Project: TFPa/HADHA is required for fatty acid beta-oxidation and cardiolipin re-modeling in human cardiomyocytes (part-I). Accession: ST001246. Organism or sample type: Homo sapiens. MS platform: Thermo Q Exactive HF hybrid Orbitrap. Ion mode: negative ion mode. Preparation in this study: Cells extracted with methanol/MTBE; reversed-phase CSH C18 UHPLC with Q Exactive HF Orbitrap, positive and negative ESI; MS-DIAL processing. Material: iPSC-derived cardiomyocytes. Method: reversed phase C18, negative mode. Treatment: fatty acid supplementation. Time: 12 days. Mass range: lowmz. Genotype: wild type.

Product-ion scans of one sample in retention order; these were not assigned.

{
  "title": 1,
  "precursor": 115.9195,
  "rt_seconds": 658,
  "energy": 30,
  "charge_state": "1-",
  "peak_list": [[89.013, 242], [99.925, 237], [115.920, 1000]]
}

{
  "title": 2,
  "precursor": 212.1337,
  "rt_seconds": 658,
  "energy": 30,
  "peak_list": [[92.049, 295], [136.043, 195], [141.000, 292], [146.097, 459], [148.112, 1000], [156.012, 220]]
}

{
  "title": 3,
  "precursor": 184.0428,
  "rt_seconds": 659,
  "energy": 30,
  "peak_list": [[76.969, 56], [78.984, 7], [94.979, 32], [157.051, 7], [166.032, 123], [182.027, 28], [184.043, 1000]]
}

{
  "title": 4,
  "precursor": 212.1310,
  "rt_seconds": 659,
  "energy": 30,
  "peak_list": [[92.049, 259], [136.043, 197], [141.000, 288], [146.096, 407], [148.112, 1000], [156.012, 207]]
}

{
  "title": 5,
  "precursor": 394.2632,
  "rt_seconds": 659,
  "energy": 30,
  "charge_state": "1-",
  "peak_list": [[81.336, 529], [81.676, 537], [99.208, 614], [172.093, 605], [220.729, 1000], [326.188, 612]]
}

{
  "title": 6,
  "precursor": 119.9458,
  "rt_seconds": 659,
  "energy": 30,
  "peak_list": [[102.146, 1000]]
}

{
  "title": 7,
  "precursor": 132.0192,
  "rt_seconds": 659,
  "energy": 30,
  "peak_list": [[77.013, 852], [91.029, 1000], [106.877, 486]]
}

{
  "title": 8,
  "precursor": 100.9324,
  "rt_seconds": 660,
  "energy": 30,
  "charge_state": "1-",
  "peak_list": [[99.925, 571], [100.932, 1000]]
}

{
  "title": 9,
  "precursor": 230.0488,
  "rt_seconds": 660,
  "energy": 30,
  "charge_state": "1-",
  "peak_list": [[100.706, 255], [156.731, 247], [184.042, 496], [217.906, 1000]]
}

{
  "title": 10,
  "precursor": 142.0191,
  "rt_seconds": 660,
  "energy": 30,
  "peak_list": [[115.029, 1000]]
}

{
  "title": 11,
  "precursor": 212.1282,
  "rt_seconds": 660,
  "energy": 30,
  "peak_list": [[92.049, 290], [136.043, 222], [141.000, 308], [146.097, 439], [148.112, 1000], [156.011, 208]]
}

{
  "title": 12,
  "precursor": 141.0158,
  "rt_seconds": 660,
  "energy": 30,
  "peak_list": [[99.372, 1000], [122.705, 915]]
}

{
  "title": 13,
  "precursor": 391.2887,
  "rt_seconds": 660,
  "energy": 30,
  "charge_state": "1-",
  "peak_list": [[86.847, 78], [214.189, 386], [331.268, 1000]]
}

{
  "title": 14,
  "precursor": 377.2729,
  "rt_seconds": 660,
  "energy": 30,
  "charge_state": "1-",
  "peak_list": [[183.813, 1000], [240.038, 962], [348.087, 878], [357.672, 937]]
}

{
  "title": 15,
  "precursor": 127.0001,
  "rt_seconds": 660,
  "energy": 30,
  "peak_list": [[73.938, 1000], [82.049, 860], [109.951, 963]]
}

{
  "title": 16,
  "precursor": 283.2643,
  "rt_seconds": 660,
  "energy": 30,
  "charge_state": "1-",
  "peak_list": [[216.257, 7], [283.264, 1000]]
}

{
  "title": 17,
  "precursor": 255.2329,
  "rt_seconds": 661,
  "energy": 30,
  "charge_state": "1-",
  "peak_list": [[213.099, 11], [255.233, 1000]]
}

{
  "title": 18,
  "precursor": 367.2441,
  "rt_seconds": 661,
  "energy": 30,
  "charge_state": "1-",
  "peak_list": [[202.987, 673], [213.184, 1000], [217.002, 648]]
}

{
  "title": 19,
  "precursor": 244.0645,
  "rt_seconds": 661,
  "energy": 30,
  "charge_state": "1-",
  "peak_list": [[100.932, 312], [115.919, 788], [158.975, 312], [166.032, 111], [184.043, 1000], [217.901, 132]]
}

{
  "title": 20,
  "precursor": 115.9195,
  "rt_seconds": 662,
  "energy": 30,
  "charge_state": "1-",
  "peak_list": [[89.013, 105], [99.925, 240], [115.919, 1000]]
}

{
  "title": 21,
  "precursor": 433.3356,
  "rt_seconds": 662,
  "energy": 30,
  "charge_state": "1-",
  "peak_list": [[127.000, 665], [134.047, 676], [264.185, 709], [283.265, 1000], [365.774, 774], [373.314, 975]]
}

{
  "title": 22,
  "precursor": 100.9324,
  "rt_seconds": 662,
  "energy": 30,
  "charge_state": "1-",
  "peak_list": [[99.925, 554], [100.932, 1000]]
}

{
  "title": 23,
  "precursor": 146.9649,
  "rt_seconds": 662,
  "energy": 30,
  "peak_list": [[88.288, 1000]]
}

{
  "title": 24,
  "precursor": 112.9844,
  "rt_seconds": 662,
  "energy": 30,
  "peak_list": [[71.252, 912], [73.724, 947], [104.648, 1000]]
}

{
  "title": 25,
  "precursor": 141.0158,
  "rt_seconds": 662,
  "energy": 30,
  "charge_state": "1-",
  "peak_list": [[84.421, 1000], [102.825, 877]]
}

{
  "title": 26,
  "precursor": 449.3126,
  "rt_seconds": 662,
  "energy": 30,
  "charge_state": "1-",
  "peak_list": [[127.026, 742], [150.860, 806], [304.258, 1000], [349.081, 754]]
}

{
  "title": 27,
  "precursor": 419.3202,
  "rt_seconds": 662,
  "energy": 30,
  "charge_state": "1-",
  "peak_list": [[104.953, 791], [137.179, 547], [218.745, 1000], [264.256, 522], [314.734, 476], [331.268, 616]]
}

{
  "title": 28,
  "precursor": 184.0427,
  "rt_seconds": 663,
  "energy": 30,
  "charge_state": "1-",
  "peak_list": [[76.969, 52], [94.979, 34], [148.021, 6], [157.051, 5], [166.032, 128], [182.027, 18], [184.043, 1000]]
}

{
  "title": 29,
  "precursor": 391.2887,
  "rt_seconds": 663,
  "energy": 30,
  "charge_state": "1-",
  "peak_list": [[75.935, 101], [148.131, 112], [214.171, 917], [304.249, 126], [331.266, 1000]]
}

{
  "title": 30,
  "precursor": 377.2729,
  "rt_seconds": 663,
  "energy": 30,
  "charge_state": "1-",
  "peak_list": [[130.606, 561], [151.042, 535], [218.711, 1000], [224.539, 679]]
}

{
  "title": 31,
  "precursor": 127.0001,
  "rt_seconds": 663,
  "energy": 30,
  "peak_list": [[81.347, 1000], [84.990, 974], [92.731, 699]]
}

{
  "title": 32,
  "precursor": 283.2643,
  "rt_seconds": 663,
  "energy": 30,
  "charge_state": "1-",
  "peak_list": [[216.245, 6], [283.264, 1000]]
}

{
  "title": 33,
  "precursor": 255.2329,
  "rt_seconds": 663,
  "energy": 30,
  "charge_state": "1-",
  "peak_list": [[255.170, 5], [255.233, 1000], [255.284, 5], [255.298, 10]]
}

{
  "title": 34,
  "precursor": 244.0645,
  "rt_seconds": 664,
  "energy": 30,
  "peak_list": [[100.932, 342], [115.920, 815], [158.974, 316], [166.032, 129], [184.043, 1000], [213.161, 113], [213.186, 37], [217.900, 61]]
}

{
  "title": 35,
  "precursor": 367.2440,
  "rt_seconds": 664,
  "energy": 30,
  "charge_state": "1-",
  "peak_list": [[105.975, 189], [174.993, 167], [202.987, 1000], [217.003, 562], [217.041, 146], [299.251, 167], [318.184, 141]]
}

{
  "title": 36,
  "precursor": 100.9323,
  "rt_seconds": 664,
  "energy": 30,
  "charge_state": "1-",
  "peak_list": [[99.925, 727], [100.932, 1000]]
}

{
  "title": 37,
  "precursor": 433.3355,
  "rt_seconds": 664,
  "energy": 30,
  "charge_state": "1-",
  "peak_list": [[97.065, 498], [101.864, 436], [331.267, 603], [373.316, 1000]]
}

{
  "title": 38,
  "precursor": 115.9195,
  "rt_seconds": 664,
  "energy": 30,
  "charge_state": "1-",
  "peak_list": [[85.905, 70], [89.013, 175], [99.925, 151], [115.919, 1000]]
}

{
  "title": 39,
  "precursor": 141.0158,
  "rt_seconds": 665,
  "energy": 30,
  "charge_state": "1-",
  "peak_list": [[71.404, 876], [75.879, 886], [77.448, 810], [84.803, 883], [86.030, 1000]]
}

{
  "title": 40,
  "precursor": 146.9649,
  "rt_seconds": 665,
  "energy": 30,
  "peak_list": [[90.157, 1000], [101.648, 989]]
}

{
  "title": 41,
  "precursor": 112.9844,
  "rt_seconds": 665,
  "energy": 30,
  "peak_list": [[70.418, 1000], [109.642, 990]]
}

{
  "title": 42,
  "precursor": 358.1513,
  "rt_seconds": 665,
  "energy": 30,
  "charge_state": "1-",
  "peak_list": [[166.032, 195], [184.043, 1000], [298.130, 640]]
}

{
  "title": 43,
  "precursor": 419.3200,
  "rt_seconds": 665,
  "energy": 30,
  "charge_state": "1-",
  "peak_list": [[74.108, 1000], [124.148, 864], [158.111, 904], [306.670, 986]]
}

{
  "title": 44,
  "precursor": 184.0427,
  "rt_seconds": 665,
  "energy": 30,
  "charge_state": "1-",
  "peak_list": [[76.969, 64], [94.980, 31], [116.034, 7], [148.021, 5], [166.032, 140], [182.027, 27], [184.043, 1000]]
}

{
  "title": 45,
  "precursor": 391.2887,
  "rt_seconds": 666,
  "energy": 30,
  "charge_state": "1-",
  "peak_list": [[169.944, 90], [195.896, 94], [214.163, 836], [218.012, 92], [304.226, 105], [331.269, 1000]]
}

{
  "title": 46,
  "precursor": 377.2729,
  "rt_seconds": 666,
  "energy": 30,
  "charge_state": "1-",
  "peak_list": [[70.088, 174], [78.819, 192], [90.906, 193], [134.831, 212], [215.614, 1000]]
}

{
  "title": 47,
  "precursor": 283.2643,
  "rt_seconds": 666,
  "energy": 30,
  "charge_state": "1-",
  "peak_list": [[70.814, 12], [283.264, 1000]]
}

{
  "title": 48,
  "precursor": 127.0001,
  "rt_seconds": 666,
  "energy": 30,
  "peak_list": [[74.539, 1000]]
}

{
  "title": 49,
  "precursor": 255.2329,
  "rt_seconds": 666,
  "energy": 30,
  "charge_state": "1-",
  "peak_list": [[255.168, 11], [255.233, 1000], [255.316, 6]]
}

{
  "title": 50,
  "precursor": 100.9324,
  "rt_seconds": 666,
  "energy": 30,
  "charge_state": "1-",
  "peak_list": [[99.925, 672], [100.932, 1000]]
}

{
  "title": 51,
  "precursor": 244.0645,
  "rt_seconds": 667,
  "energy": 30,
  "peak_list": [[100.932, 402], [115.920, 1000], [158.975, 322], [166.032, 114], [184.043, 939], [213.172, 150], [217.901, 104]]
}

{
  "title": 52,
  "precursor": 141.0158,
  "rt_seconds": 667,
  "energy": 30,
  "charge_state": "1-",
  "peak_list": [[70.254, 919], [70.716, 800], [106.933, 1000], [117.203, 888], [123.071, 837]]
}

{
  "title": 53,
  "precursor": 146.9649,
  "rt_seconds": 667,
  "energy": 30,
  "peak_list": [[74.739, 848], [104.995, 922], [117.928, 1000]]
}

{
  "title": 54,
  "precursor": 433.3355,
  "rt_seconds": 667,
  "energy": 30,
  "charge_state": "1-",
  "peak_list": [[74.913, 163], [84.904, 194], [127.001, 198], [214.271, 1000], [283.267, 340], [331.267, 860], [333.709, 224], [373.314, 214]]
}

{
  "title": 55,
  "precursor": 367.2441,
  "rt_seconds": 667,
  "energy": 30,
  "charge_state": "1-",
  "peak_list": [[78.910, 141], [202.987, 1000], [217.002, 363], [226.969, 150], [238.050, 179], [245.752, 218], [246.812, 151], [263.933, 160], [280.996, 156], [313.211, 155]]
}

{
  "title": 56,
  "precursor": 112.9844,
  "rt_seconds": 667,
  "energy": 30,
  "peak_list": [[74.104, 952], [81.908, 867], [88.916, 1000], [97.993, 855], [99.004, 795], [106.055, 970]]
}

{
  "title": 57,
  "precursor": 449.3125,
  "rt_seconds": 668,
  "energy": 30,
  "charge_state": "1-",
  "peak_list": [[78.386, 567], [104.446, 578], [153.758, 688], [194.030, 620], [220.657, 1000], [267.522, 711]]
}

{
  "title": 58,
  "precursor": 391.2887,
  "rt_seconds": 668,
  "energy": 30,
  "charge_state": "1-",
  "peak_list": [[196.196, 115], [247.901, 105], [293.101, 125], [308.700, 106], [329.841, 117], [331.266, 1000]]
}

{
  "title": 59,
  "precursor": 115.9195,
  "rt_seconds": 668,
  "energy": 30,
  "peak_list": [[89.013, 221], [99.924, 190], [115.919, 1000]]
}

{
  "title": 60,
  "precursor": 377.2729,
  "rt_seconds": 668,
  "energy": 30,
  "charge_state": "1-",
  "peak_list": [[113.095, 645], [220.101, 897], [220.121, 1000], [321.841, 736]]
}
